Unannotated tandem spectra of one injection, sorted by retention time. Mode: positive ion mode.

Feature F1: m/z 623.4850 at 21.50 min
623.4830:100 311.2184:16 92.0994:9 367.2472:7 379.0506:4 162.1356:4 64.9239:3 52.9840:3

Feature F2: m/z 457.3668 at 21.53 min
439.3561:100 92.1062:90 344.8345:50 176.1616:45 190.9601:45 346.0240:44 400.8986:42 64.9865:37 74.0967:36

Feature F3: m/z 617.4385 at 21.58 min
617.4369:100 313.2726:41 305.1723:29 92.0997:14 278.7915:8 565.4765:7 445.3014:7 75.9129:6 50.9760:5

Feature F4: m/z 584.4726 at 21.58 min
89.0602:100 133.0858:88 177.1113:33 371.2274:9 506.4081:6 95.8626:5 145.0566:5 110.9872:5 131.1535:5 151.1093:5 101.0630:4 61.9405:4

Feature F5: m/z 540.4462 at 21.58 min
133.0857:100 89.0602:81 327.2006:33 92.1071:29 177.1125:14 253.8263:7 457.9704:6 220.8501:5 87.0447:5

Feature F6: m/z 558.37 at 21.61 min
558.3680:100 133.0860:8 129.9916:6 455.5343:5 98.1153:5

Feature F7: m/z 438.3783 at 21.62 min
133.0859:100 89.0601:73 239.1482:62 92.0991:21 421.3503:11 177.1125:6 417.0992:6 369.1922:5 69.0198:5 57.0705:5 60.9309:4

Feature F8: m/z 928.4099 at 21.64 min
425.1964:100 149.0232:97 321.1687:96 191.1060:78 235.0959:65 659.2828:40 92.0995:29 105.0339:29 573.2101:27 469.1855:24 426.1980:21 357.1319:20 660.2903:12 322.1723:11 69.0703:11 253.1059:10 383.1101:7 473.8950:6 217.0857:5 157.9222:5 371.7807:5 89.0401:5

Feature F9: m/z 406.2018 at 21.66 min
212.1179:100 406.2025:25 213.1214:14 313.1451:8 195.0916:4

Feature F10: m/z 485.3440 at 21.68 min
485.3439:100 85.0288:31 115.9146:3 87.9178:3

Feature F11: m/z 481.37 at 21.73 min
481.3658:100 133.0854:25 283.1744:22 89.0602:18 327.2891:17 177.1119:12 184.0739:8 361.8608:3 229.0290:2

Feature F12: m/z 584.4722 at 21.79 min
133.0856:100 89.0601:97 92.0986:12 177.1122:11 371.2260:8 518.2132:7 160.8850:7 281.0446:7 361.3474:6 320.7661:6 67.0989:6

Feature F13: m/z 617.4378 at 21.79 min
617.4394:100 305.1707:39 313.2729:36 517.3041:7 87.0879:5

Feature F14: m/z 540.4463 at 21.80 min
133.0859:100 89.0601:91 177.1116:31 327.1999:26 90.0637:4 239.1487:3 310.6996:3 184.0721:3 304.2839:3 87.0446:3

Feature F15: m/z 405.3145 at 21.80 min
212.1179:100 279.1739:27 405.3140:21 280.1790:10 313.1443:7 261.1637:7 281.1886:5 69.0705:4 387.3033:4 255.1736:4 81.0704:4 195.0922:3 185.0955:3 95.0858:3

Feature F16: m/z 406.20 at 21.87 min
212.1178:100 406.2020:49 279.1735:41 280.1784:18 213.1213:12 313.1438:8 261.1634:8 69.0706:6 281.1887:5 255.1738:5 387.3030:4

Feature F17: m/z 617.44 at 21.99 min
540.2443:100 617.4369:84 541.2476:31 313.2724:28 305.1721:13 539.2412:12 565.4820:10 327.2517:8 235.2057:4

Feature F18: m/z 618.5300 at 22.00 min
313.2727:100 541.2469:75 327.2522:56 565.4825:42 305.1721:39 92.0994:16 314.2758:16 542.5903:13 542.2479:12 566.4849:11

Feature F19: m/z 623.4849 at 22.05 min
623.4842:100 311.2191:19 367.2451:11 451.2005:4 453.4815:3 612.4666:3 489.8790:3 470.1005:3 95.8846:3 374.8459:3 61.9884:2 59.9373:2

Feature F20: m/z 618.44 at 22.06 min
618.4401:100 313.2724:67 327.2525:28 305.1730:27 565.4820:16 92.1064:13 307.1879:11 541.2465:10 601.7418:8 361.1979:7 119.0136:7 326.9879:6 268.2474:6

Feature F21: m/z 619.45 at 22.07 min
619.4513:100 313.2729:46 327.2509:16 314.2765:9 92.1068:8 133.0855:7 205.1075:7 177.1120:6 565.4774:6 307.1842:6 306.1779:6 345.2667:5 566.4914:5 89.0600:5 285.7011:5 403.3853:4 192.1995:4

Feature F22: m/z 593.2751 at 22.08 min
593.2742:100 533.2530:9 534.2570:3 146.9818:2 367.7519:2 535.7037:2 119.8693:1

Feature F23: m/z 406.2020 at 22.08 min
212.1179:100 406.2024:24 213.1213:12 313.1440:8 195.0915:4

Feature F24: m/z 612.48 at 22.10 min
537.2258:100 313.2737:31 219.1749:23 265.1783:18 247.1682:13 577.4459:12 299.0612:7 538.2260:7 181.1229:5 382.9888:4 537.1446:4 142.8707:4 92.8784:3 361.7704:3 308.9736:3

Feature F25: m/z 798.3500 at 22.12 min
425.1953:100 191.1064:79 426.1985:22 357.1329:7 235.0957:5 175.1326:4 195.0020:3 192.1102:3 576.9568:3

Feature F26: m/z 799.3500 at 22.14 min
425.1949:100 191.1063:82 426.1976:32 192.1098:14 357.1327:13 235.0962:8 427.2022:6

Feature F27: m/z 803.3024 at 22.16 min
803.3028:100 191.1068:43 566.1257:7 647.4479:6 313.1341:6 200.9881:5

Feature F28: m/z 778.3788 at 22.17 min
191.1066:100 425.1954:67 426.2010:12 105.0338:11 509.2307:6 542.1306:6 483.3803:6 235.0947:6 449.4550:6 334.3913:5 148.1198:5 256.7098:5 64.0736:4

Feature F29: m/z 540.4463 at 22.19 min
89.0602:100 133.0859:87 177.1115:24 327.2017:22 178.1158:5 512.4628:4 513.3032:3 78.9715:3 180.8100:3

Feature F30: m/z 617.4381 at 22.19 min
617.4393:100 313.2726:49 305.1727:46 327.2522:18 565.4847:7 361.1955:7 568.2683:5 345.2647:5 306.1762:4 100.0772:4 67.0552:3 105.9425:3 109.1013:3

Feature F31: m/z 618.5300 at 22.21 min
313.2724:100 305.1718:29 565.4846:18 314.2773:17 92.1058:16 327.2520:16 601.4423:10 538.4872:9

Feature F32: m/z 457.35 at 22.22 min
261.1844:100 457.3498:77 243.1739:28 151.1116:18 262.1877:18 131.0853:7 439.3552:6 244.1774:4 225.1630:4 109.1012:4 145.1006:3

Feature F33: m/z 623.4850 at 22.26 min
623.4845:100 311.2184:15 367.2451:11 487.8141:2 602.4692:2 91.0826:2 74.0352:2 90.9777:2

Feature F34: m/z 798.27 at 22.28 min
425.1952:100 191.1064:78 426.1985:26 357.1325:12 192.1099:8 235.0960:6

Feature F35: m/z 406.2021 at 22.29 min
212.1178:100 406.2022:24 213.1217:14 313.1440:6 195.0914:4

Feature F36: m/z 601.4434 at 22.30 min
601.4435:100 291.1935:44 89.0602:12 133.0858:9 313.2756:7 504.0682:7 496.2481:7 173.9226:6 111.1286:6

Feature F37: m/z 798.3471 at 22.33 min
191.1064:100 425.1953:85 426.1994:18 105.0336:16 192.1095:11 59.0498:11 357.1328:8 235.0957:6 69.0706:3

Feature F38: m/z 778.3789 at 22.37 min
191.1065:100 425.1950:49 426.1984:17 105.0338:13 405.2256:5 357.1347:5 192.1101:5 235.0963:4 593.7145:4 296.1708:3 264.9741:3 456.6716:3

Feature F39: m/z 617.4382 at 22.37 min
617.4393:100 313.2725:57 305.1726:39 327.2521:11 565.4808:10 235.2042:6 547.4758:5 309.2416:5 371.0675:5 89.9964:5 146.9820:5 81.0704:4 66.9435:4 50.0631:3

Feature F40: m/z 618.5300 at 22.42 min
313.2734:100 327.2537:60 305.1713:37 565.4837:36 314.2777:28 566.4835:13 547.4714:11 217.1962:10 613.4999:10 309.2424:10 235.2052:10 328.2547:10 93.0342:9 242.9604:8

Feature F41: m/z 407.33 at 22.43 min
212.1179:100 195.1227:39 407.3285:18 213.1214:16 89.0603:15 133.0860:11 313.1432:9 163.1479:8 389.3193:5

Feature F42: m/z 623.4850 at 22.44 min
623.4847:100 311.2185:15 367.2461:13 313.2729:2 368.2486:2 73.0293:1 312.2230:1 309.2008:1 527.4634:1 400.2169:1 78.9489:1 74.1075:1

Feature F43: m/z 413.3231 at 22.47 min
413.3218:100 156.1380:25 300.0628:6 301.1460:6 125.1239:5 220.7757:5 229.8606:5 104.0557:4 62.0818:3

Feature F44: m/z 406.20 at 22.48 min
212.1179:100 406.2021:49 213.1213:11 313.1436:7 163.1475:6 389.3200:4

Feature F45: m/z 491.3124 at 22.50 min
491.3129:100 363.1703:29 92.1066:13 419.2348:7 218.7670:5 264.8181:5 73.8887:5 66.0409:5

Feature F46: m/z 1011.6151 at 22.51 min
1011.6158:100 92.0993:24 959.3496:6 166.0965:5

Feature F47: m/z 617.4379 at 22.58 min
617.4390:100 305.1697:37 313.2727:28 92.1064:10 437.9941:5 213.9503:5 127.8627:5 65.0422:4

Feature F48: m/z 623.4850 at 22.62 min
623.4847:100 311.2177:18 367.2437:14 92.1068:5 109.9416:4 606.8399:3 88.0919:3 284.0231:3 195.0977:3 63.9387:3 63.0012:3

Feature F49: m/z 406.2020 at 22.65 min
212.1180:100 406.2020:25 213.1210:14 313.1450:9

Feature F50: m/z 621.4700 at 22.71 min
621.4709:100 205.1065:11 89.0600:10 309.2000:8 133.0857:7 569.8116:6 203.8633:6 440.3611:6 400.0034:5

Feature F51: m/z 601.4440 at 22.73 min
601.4449:100 291.1926:39 89.0602:12 135.0442:10 347.2177:8 133.0853:6 165.0744:5 120.1187:5 132.8665:5 127.9200:5 98.0519:5

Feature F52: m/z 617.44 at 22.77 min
617.4377:100 313.2746:13 305.1707:13 301.0584:3 357.0662:3 361.1960:3 565.4858:3 559.2794:2 359.0656:2 295.1985:2 576.9661:2 422.2224:2 327.2523:2 153.1645:2

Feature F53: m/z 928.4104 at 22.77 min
191.1063:100 235.0974:45 105.0337:30 383.1111:27 469.1851:24 149.0233:24 425.1956:24 321.1693:21 92.1063:18 69.0704:13 357.1332:12 555.2568:8 548.1680:6 319.6566:6 714.1169:6 308.2385:6 82.0350:5 86.0303:5

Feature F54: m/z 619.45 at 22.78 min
619.4520:100 133.0856:8 307.1872:7 205.1064:7 517.3538:6 313.2726:4

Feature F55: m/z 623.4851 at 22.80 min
623.4828:100 311.2213:19 367.2444:18 555.2352:8 600.6748:6 474.1381:5 432.8763:5 139.9858:5 151.0110:5 140.8456:5 53.0046:4

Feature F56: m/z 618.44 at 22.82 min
618.4412:100 305.1721:31 313.2725:20 92.1060:9 307.1873:5

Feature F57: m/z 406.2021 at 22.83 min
212.1180:100 406.2037:22 213.1211:14 313.1443:7 195.0925:3

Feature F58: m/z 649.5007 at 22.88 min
649.5024:100 367.2448:11 132.1302:6 129.8429:5

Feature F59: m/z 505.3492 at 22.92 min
505.3476:100 195.0990:13 447.2517:12 92.0992:11 494.3723:8 386.8694:7 133.0859:6 177.2072:6 72.9430:6 223.0232:6 67.9071:5

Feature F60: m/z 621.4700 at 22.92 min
621.4685:100 309.2033:7 89.0602:6 133.0859:5 205.1068:4 494.3492:4 500.8399:3 449.2650:3 271.7400:3 110.0849:3 304.9941:3 416.8034:3

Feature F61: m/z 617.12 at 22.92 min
617.1173:100 305.1714:25 301.0589:16 313.2744:7 359.0621:6 361.1960:5

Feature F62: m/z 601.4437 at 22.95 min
601.4424:100 291.1919:51 89.0602:12 347.2209:5 133.0854:4 351.0387:4 446.3683:3 591.0935:3 148.1521:3 116.0133:2

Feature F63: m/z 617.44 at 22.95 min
617.4374:100 305.1725:13 313.2765:7 302.0578:3 361.1966:3 299.0631:3 357.0680:2 359.0655:2 301.0583:2 357.7000:2 113.0393:2

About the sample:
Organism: Theonella swinhoei
MS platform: Q Exactive
Preparation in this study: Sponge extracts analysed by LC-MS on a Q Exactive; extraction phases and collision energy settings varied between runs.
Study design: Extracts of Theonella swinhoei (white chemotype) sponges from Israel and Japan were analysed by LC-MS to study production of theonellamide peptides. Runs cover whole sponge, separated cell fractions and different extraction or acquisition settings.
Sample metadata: material: sponge tissue
Study: Theonella swinhoei (white chemotype)
